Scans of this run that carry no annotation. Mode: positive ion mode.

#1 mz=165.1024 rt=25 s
major (above 25% of base peak): 58.090 62.061 108.081 121.051 122.095 128.951 146.961 148.040 149.070 162.078

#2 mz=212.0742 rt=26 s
major (above 25% of base peak): 212.074 | moderate (5-25%): 58.066 | minor (below 5%): 61.075 70.065 81.045 202.096

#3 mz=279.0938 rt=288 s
major (above 25% of base peak): 279.094 | moderate (5-25%): 91.867 201.047 219.057 | minor (below 5%): 224.898

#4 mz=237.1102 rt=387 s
major (above 25% of base peak): 125.071 237.110 | moderate (5-25%): 126.055 137.096 179.068

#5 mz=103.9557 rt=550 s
major (above 25% of base peak): 62.930

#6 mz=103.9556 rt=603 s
major (above 25% of base peak): 62.930

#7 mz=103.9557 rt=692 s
major (above 25% of base peak): 62.930

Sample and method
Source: Pseudomonas psychrophila
Instrument: Q Exactive
Study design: Extracts of Pseudomonas psychrophila isolates from cheese were profiled by untargeted LC-MS/MS. Some cultures were grown with added iron (3 mM Fe), alongside blanks and standard mixes.
Preparation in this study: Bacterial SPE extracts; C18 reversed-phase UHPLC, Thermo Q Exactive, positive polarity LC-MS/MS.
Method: C18 RP, positive, Q Exactive
Treatment: 3 mM iron added
Dose: 3 mM
Project: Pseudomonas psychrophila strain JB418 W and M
